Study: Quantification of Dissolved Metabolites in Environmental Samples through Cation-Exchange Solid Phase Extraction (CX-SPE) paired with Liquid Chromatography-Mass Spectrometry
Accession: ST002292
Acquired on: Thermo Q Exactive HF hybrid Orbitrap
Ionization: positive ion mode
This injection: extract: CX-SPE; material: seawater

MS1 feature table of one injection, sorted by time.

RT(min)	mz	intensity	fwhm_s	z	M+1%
3.52	406.057	1.6e4	4	-	-
3.53	182.970	2.9e4	10	-	-
3.53	222.113	1.9e4	13	-	-
3.53	355.102	1.8e4	17	-	-
3.53	258.243	1.8e4	8	-	-
3.53	289.176	1.7e4	12	-	-
3.55	151.116	3.2e4	15	-	-
3.55	299.160	2.5e4	22	-	-
3.55	467.147	2.5e4	40	-	-
3.55	146.060	2.5e4	14	-	-
3.55	163.039	2.1e4	12	-	-
3.55	216.124	1.7e4	7	-	-
3.56	147.055	3.9e4	22	-	-
3.56	340.123	2.4e4	18	-	-
3.56	224.092	2.1e4	20	-	-
3.58	388.254	1.8e4	8	-	-
3.58	105.070	1.7e4	7	-	-
3.58	286.202	1.7e4	11	-	-
3.59	97.084	3.2e4	22	-	-
3.59	180.066	3.1e4	37	-	-
3.59	78.956	2.6e4	60	-	-
3.59	175.098	2.1e4	42	-	-
3.59	170.078	1.9e4	16	-	-
3.59	184.097	1.8e4	9	-	-
3.61	105.045	1.1e5	17	-	-
3.61	198.149	2.6e4	131	-	-
3.61	207.124	2.2e4	26	-	-
3.61	300.202	1.8e4	5	-	-
3.61	232.062	1.6e4	7	-	-
3.63	125.079	5.1e4	18	-	-
3.63	503.124	4.3e4	45	-	-
3.63	112.062	3.9e4	14	-	-
3.63	126.077	2.8e4	37	-	-
3.63	134.097	2.7e4	15	-	-
3.63	590.064	2.6e4	31	-	-
3.63	88.022	2.1e4	49	-	-
3.63	163.087	2.1e4	25	-	-
3.63	108.045	2.0e4	10	-	-
3.63	314.180	1.9e4	28	-	-
3.63	183.102	1.7e4	8	-	-
3.64	106.066	2.7e4	8	-	-
3.64	144.081	2.6e4	22	-	-
3.64	152.107	1.9e4	7	-	-
3.64	152.118	1.6e4	8	-	-
3.66	479.119	8.4e4	19	1	23
3.66	123.081	2.5e4	131	-	-
3.67	150.055	1.6e4	7	-	-
3.70	391.190	2.9e4	109	-	-
3.70	174.107	2.6e4	7	-	-
3.70	143.118	2.1e4	99	-	-
3.70	316.321	2.1e4	10	-	-
3.70	461.139	2.1e4	14	-	-
3.70	115.051	2.0e4	18	-	-
3.70	94.053	2.0e4	7	-	-
3.72	154.080	1.3e5	15	-	-
3.72	261.160	1.9e4	16	-	-
3.73	105.045	1.1e5	7	-	-
3.73	246.134	2.7e4	82	-	-
3.73	167.118	2.2e4	8	-	-
3.73	149.060	1.9e4	18	-	-
3.73	132.056	1.9e4	24	-	-
3.73	288.144	1.7e4	6	-	-
3.73	385.197	1.6e4	9	-	-
3.75	173.100	6.9e4	9	-	-
3.75	126.055	5.7e4	10	-	-
3.75	722.510	3.6e4	133	-	-
3.75	208.170	2.7e4	110	-	-
3.75	186.113	2.1e4	8	-	-
3.75	105.074	2.1e4	27	-	-
3.75	493.327	2.1e4	16	-	-
3.77	297.050	2.8e4	18	-	-
3.77	103.095	2.0e4	10	-	-
3.78	346.118	1.3e5	5	-	-
3.78	485.064	1.2e5	5	-	-
3.78	209.102	2.4e4	16	-	-
3.78	163.039	2.2e4	22	-	-
3.78	220.170	2.2e4	10	-	-
3.78	202.108	2.0e4	20	-	-
3.78	108.056	1.9e4	15	-	-
3.78	226.054	1.8e4	17	-	-
3.78	524.216	1.7e4	9	-	-
3.78	315.218	1.5e4	8	-	-
3.80	315.002	9.4e4	7	-	-
3.80	696.152	4.6e4	7	-	-
3.80	158.118	3.5e4	23	-	-
3.80	180.088	2.8e4	18	-	-
3.80	247.166	2.6e4	68	-	-
3.80	195.077	2.4e4	7	-	-
3.80	164.107	2.2e4	151	-	-
3.80	337.185	1.7e4	9	-	-
3.81	257.152	8.0e4	7	-	-
3.81	202.124	2.9e4	9	-	-
3.81	126.077	2.8e4	10	-	-
3.81	154.061	2.2e4	37	-	-
3.81	91.042	2.1e4	35	-	-
3.81	206.056	2.1e4	5	-	-
3.81	168.102	1.5e4	6	-	-
3.83	246.054	2.2e4	13	-	-
3.83	141.114	1.8e4	8	-	-
3.83	191.070	1.6e4	4	-	-
3.84	136.022	6.7e4	128	-	-
3.84	268.155	2.6e4	56	-	-
3.84	222.113	2.3e4	8	-	-
3.84	137.082	1.7e4	5	-	-
3.86	136.039	5.6e4	4	-	-
3.86	154.050	3.5e4	23	-	-
3.86	366.211	2.3e4	49	-	-
3.86	111.044	2.1e4	20	-	-
3.86	436.343	2.0e4	27	-	-
3.86	183.102	1.8e4	9	-	-
3.86	105.070	1.6e4	11	-	-
3.87	62.983	1.3e5	160	-	-
3.87	217.107	2.1e4	13	-	-
3.87	208.097	1.9e4	20	-	-
3.89	173.092	4.2e4	8	-	-
3.89	536.165	2.4e4	19	-	-
3.89	421.234	2.3e4	33	-	-
3.89	246.170	2.0e4	12	-	-
3.89	243.134	2.0e4	8	-	-
3.89	393.291	2.0e4	13	-	-
3.89	506.040	1.8e4	11	-	-
3.89	371.229	1.7e4	13	-	-
3.91	102.055	3.7e4	20	-	-
3.91	86.097	3.5e4	17	-	-
3.91	230.085	3.4e4	9	-	-
3.91	115.095	3.4e4	14	-	-
3.91	339.264	2.0e4	30	-	-
3.92	105.045	1.1e5	17	-	-
3.92	424.104	7.2e4	16	-	-
3.92	366.051	4.5e4	19	-	-
3.92	97.065	3.3e4	55	-	-
3.92	244.264	3.2e4	44	-	-
3.92	113.060	2.6e4	112	-	-
3.92	144.928	2.4e4	69	-	-
3.92	207.124	2.3e4	38	-	-
3.92	434.039	2.3e4	12	-	-
3.92	108.081	2.3e4	55	-	-
3.92	140.107	2.2e4	24	-	-
3.92	506.206	2.2e4	63	-	-
3.92	224.092	2.1e4	15	-	-
3.92	410.184	2.1e4	18	-	-
3.92	258.279	2.1e4	21	-	-
3.92	252.123	1.6e4	8	-	-
3.94	230.248	1.0e5	16	-	-
3.94	315.301	4.0e4	24	-	-
3.94	84.045	3.2e4	29	-	-
3.94	161.096	2.2e4	32	-	-
3.94	411.109	2.1e4	14	-	-
3.94	245.113	1.9e4	24	-	-
3.94	184.097	1.7e4	7	-	-
3.95	475.297	3.4e4	101	-	-
3.95	124.112	1.9e4	11	-	-
3.95	172.133	1.6e4	4	-	-
3.97	93.022	1.2e5	425	-	-
3.97	257.151	9.0e4	35	-	-
3.97	99.068	5.6e4	17	-	-
3.97	183.113	3.0e4	38	-	-
3.97	505.121	2.6e4	36	-	-
3.97	110.080	2.5e4	19	-	-
3.97	327.159	2.4e4	9	-	-
3.97	167.118	2.1e4	42	-	-
3.97	118.075	2.0e4	15	-	-
3.97	119.086	1.5e4	10	-	-
3.98	292.036	8.7e4	65	-	-
3.98	128.071	6.1e4	25	-	-
3.98	503.124	5.9e4	63	-	-
3.98	145.097	5.0e4	24	-	-
3.98	258.170	3.3e4	15	-	-
3.98	288.144	2.7e4	109	-	-
3.98	100.087	2.2e4	28	-	-
3.98	95.050	2.0e4	18	-	-
3.98	121.076	1.9e4	13	-	-
3.98	388.254	1.8e4	10	-	-
3.98	144.081	1.8e4	6	-	-
3.98	85.040	1.7e4	11	-	-
3.98	163.087	1.6e4	9	-	-
4.00	163.123	1.8e4	21	-	-
4.01	246.170	1.9e4	9	-	-
4.01	536.165	1.7e4	19	-	-
4.03	164.038	6.1e4	21	-	-
4.03	318.300	2.1e4	23	-	-
4.05	252.049	3.4e4	106	-	-
4.05	233.915	2.4e4	62	-	-
4.05	188.129	1.8e4	5	-	-
4.05	164.118	1.6e4	6	-	-
4.06	369.101	2.8e4	7	-	-
4.06	141.102	2.3e4	7	-	-
4.06	170.045	2.0e4	8	-	-
4.06	255.207	1.9e4	8	-	-
4.06	105.034	1.9e4	41	-	-
4.08	358.163	3.4e4	91	-	-
4.08	680.994	2.6e4	19	-	-
4.08	550.710	2.4e4	9	-	-
4.08	452.322	2.1e4	24	-	-
4.08	216.066	2.1e4	10	-	-
4.08	297.050	1.6e4	5	-	-
4.10	251.055	2.8e4	114	-	-
4.10	217.107	2.4e4	10	-	-
4.10	196.097	2.3e4	57	-	-
4.10	82.946	2.2e4	23	-	-
4.10	268.155	1.9e4	9	-	-
4.10	111.064	1.9e4	7	-	-
4.10	105.074	1.9e4	14	-	-
4.10	232.062	1.7e4	16	-	-
4.11	161.005	3.1e4	15	-	-
4.11	182.118	2.3e4	103	-	-
4.11	227.282	1.9e4	18	-	-
4.11	159.999	1.8e4	7	-	-
4.13	114.055	1.8e4	13	-	-
4.13	89.060	1.8e4	33	-	-
4.14	202.108	2.3e4	40	-	-
4.14	102.067	2.2e4	66	-	-
4.14	168.066	1.9e4	33	-	-
4.14	243.134	1.8e4	8	-	-
4.16	105.045	1.2e5	18	-	-
4.16	181.034	2.2e4	20	-	-
4.17	150.078	2.1e4	18	-	-
4.17	439.211	1.6e4	4	-	-
4.19	340.123	2.8e4	18	-	-
4.19	283.166	1.8e4	20	-	-
4.19	355.103	1.7e4	17	-	-
4.19	493.327	1.7e4	14	-	-
4.19	202.217	1.7e4	10	-	-
4.21	178.986	2.4e4	102	-	-
4.21	315.218	2.3e4	12	-	-
4.21	205.097	2.3e4	34	-	-
4.21	175.098	2.2e4	69	-	-
4.21	524.217	1.6e4	9	-	-
4.21	220.169	1.6e4	14	-	-
4.21	358.234	1.6e4	7	-	-
4.22	82.049	1.6e4	9	-	-
4.24	383.134	1.7e4	11	-	-
4.25	177.033	9.3e4	17	-	-
4.25	401.208	2.3e4	7	-	-
4.25	149.060	2.1e4	15	-	-
4.25	261.122	2.1e4	21	-	-
4.25	152.107	1.9e4	14	-	-
4.25	300.202	1.8e4	6	-	-
4.25	252.123	1.6e4	6	-	-
4.25	73.066	1.6e4	9	-	-
4.25	304.176	1.5e4	7	-	-
4.27	474.145	3.1e4	63	-	-
4.27	153.077	2.4e4	30	-	-
4.27	173.140	2.1e4	19	-	-
4.27	120.056	2.1e4	17	-	-
4.27	308.197	1.9e4	22	-	-
4.27	100.051	1.8e4	10	-	-
4.27	210.185	1.7e4	6	-	-
4.27	127.062	1.7e4	7	-	-
4.29	192.066	3.1e4	33	-	-
4.29	162.055	2.7e4	20	-	-
4.29	82.053	2.6e4	54	-	-
4.29	132.056	2.5e4	8	-	-
4.29	95.050	1.8e4	22	-	-
4.29	164.118	1.8e4	9	-	-
4.29	234.185	1.8e4	21	-	-
4.29	181.109	1.7e4	10	-	-
4.30	211.108	1.8e4	19	-	-
4.32	252.138	1.8e4	7	-	-
4.32	105.074	1.8e4	7	-	-
4.33	393.291	2.0e4	8	-	-
4.33	126.055	1.9e4	56	-	-
4.35	96.058	2.0e4	66	-	-
4.36	98.084	5.7e4	25	-	-
4.36	258.080	2.8e4	34	-	-
4.36	163.050	2.5e4	30	-	-
4.36	406.204	2.3e4	34	-	-
4.36	209.013	2.1e4	8	-	-
4.36	344.228	2.0e4	5	-	-
4.36	335.159	1.9e4	30	-	-
4.36	398.994	1.8e4	8	-	-
4.36	371.229	1.7e4	14	-	-
4.38	140.034	3.0e4	17	-	-
4.38	423.120	2.4e4	24	-	-
4.38	590.064	2.0e4	17	-	-
4.38	135.044	1.8e4	8	-	-
4.38	121.076	1.7e4	8	-	-
4.40	204.124	1.7e4	20	-	-
4.41	467.147	3.1e4	58	-	-
4.41	297.049	1.7e4	21	-	-
4.41	388.254	1.7e4	7	-	-
4.41	156.138	1.6e4	7	-	-
4.43	122.024	3.6e4	17	-	-
4.43	258.243	2.3e4	25	-	-
4.43	506.040	2.3e4	24	-	-
4.43	536.166	1.7e4	7	-	-
4.43	218.211	1.6e4	13	-	-
4.43	115.123	1.5e4	5	-	-
4.43	190.098	1.5e4	10	-	-
4.44	550.709	3.0e4	26	-	-
4.44	314.180	2.5e4	23	-	-
4.44	227.184	1.9e4	8	-	-
4.46	198.113	3.3e4	74	-	-
4.47	243.134	1.6e4	8	-	-
4.49	141.114	2.1e4	42	-	-
4.49	181.034	1.9e4	14	-	-
4.49	110.080	1.7e4	48	-	-
4.50	294.134	2.2e4	57	-	-
4.50	252.137	2.0e4	5	-	-
4.50	85.040	1.8e4	21	-	-
4.50	150.055	1.7e4	12	-	-
4.52	225.033	5.5e4	14	-	-
4.52	198.186	3.0e4	139	-	-
4.52	225.123	2.4e4	14	-	-
4.52	261.121	2.1e4	23	-	-
4.54	216.066	2.0e4	18	-	-
4.54	227.272	1.9e4	10	-	-
4.54	189.020	1.8e4	8	-	-
4.55	152.071	2.9e4	105	-	-
4.55	208.097	2.1e4	17	-	-
4.55	410.184	1.8e4	12	-	-
4.55	172.133	1.6e4	8	-	-
4.55	132.056	1.6e4	11	-	-
4.57	493.327	1.6e4	10	-	-
4.58	407.050	2.7e4	66	-	-
4.58	225.098	2.3e4	11	-	-
4.58	416.373	2.2e4	11	-	-
4.58	220.170	1.9e4	9	-	-
4.58	280.170	1.9e4	16	-	-
4.60	420.121	1.1e5	164	-	-
4.60	313.996	4.4e4	166	-	-
4.60	261.160	2.5e4	10	-	-
4.60	384.157	2.1e4	19	-	-
4.60	161.096	2.0e4	31	-	-
4.60	344.228	2.0e4	25	-	-
4.60	369.101	1.9e4	9	-	-
4.60	181.109	1.7e4	9	-	-
4.61	155.082	5.7e4	90	-	-
4.61	212.901	2.3e4	47	-	-
4.61	251.223	2.2e4	31	-	-
4.61	209.129	2.0e4	56	-	-
4.61	385.197	1.9e4	8	-	-
4.61	130.065	1.6e4	8	-	-
4.63	167.045	6.9e4	16	-	-
4.63	229.199	2.5e4	79	-	-
4.63	202.108	2.4e4	14	-	-
4.63	194.129	2.1e4	15	-	-
4.63	663.454	2.0e4	7	-	-
4.63	255.207	1.9e4	8	-	-
4.63	135.102	1.8e4	9	-	-
4.63	297.192	1.6e4	8	-	-
4.63	370.234	1.6e4	25	-	-
4.65	105.045	1.2e5	10	-	-
4.65	383.153	1.1e5	30	-	-
4.65	405.200	1.0e5	118	-	-
4.65	126.086	3.1e4	199	-	-
4.65	445.667	2.9e4	55	-	-
4.65	245.079	2.4e4	19	-	-
4.65	382.201	1.9e4	9	-	-
4.65	312.041	1.7e4	7	-	-
4.66	257.151	8.7e4	58	-	-
4.66	323.057	3.7e4	73	-	-
4.66	294.033	3.6e4	63	-	-
4.66	144.081	3.2e4	14	-	-
4.66	106.066	2.8e4	11	-	-
4.66	95.050	2.1e4	31	-	-
4.66	244.155	2.1e4	6	-	-
4.66	150.128	2.0e4	10	-	-
4.66	196.097	1.9e4	11	-	-
4.66	82.066	1.7e4	8	-	-
4.66	304.176	1.7e4	10	-	-
4.68	96.056	6.7e4	15	-	-
4.68	120.056	3.3e4	24	-	-
4.68	366.211	2.9e4	17	-	-
4.68	590.064	2.5e4	24	-	-
4.68	105.070	2.4e4	8	-	-
4.68	216.124	2.2e4	38	-	-
4.68	370.186	2.1e4	30	-	-
4.68	230.118	1.9e4	10	-	-
4.68	234.185	1.9e4	12	-	-
4.69	117.066	7.4e4	16	-	-
4.69	273.976	2.3e4	24	-	-
4.69	226.211	2.2e4	26	-	-
4.69	141.102	1.7e4	9	-	-
4.71	149.014	2.1e4	45	-	-
4.71	277.155	2.1e4	27	-	-
4.71	192.175	1.6e4	4	-	-
4.72	195.088	2.8e4	171	-	-
4.72	177.114	1.8e4	8	-	-
4.74	78.956	2.1e4	20	-	-
4.74	61.062	2.0e4	58	-	-
4.74	224.092	1.9e4	42	-	-
4.74	328.202	1.9e4	8	-	-
4.76	416.374	2.1e4	10	-	-
4.76	120.102	2.1e4	11	-	-
4.76	165.139	1.9e4	9	-	-
4.76	339.264	1.9e4	33	-	-
4.77	144.102	2.4e4	15	-	-
4.77	144.928	2.2e4	9	-	-
4.77	140.107	2.2e4	32	-	-
4.77	134.097	2.1e4	16	-	-
4.77	149.060	2.0e4	8	-	-
4.77	218.212	1.8e4	10	-	-
4.79	86.097	2.6e4	22	-	-
4.79	227.267	1.6e4	7	-	-
4.80	163.087	2.0e4	40	-	-
4.80	273.147	1.7e4	6	-	-
4.80	237.123	1.7e4	8	-	-
4.82	163.123	1.9e4	13	-	-
4.82	91.042	1.8e4	37	-	-
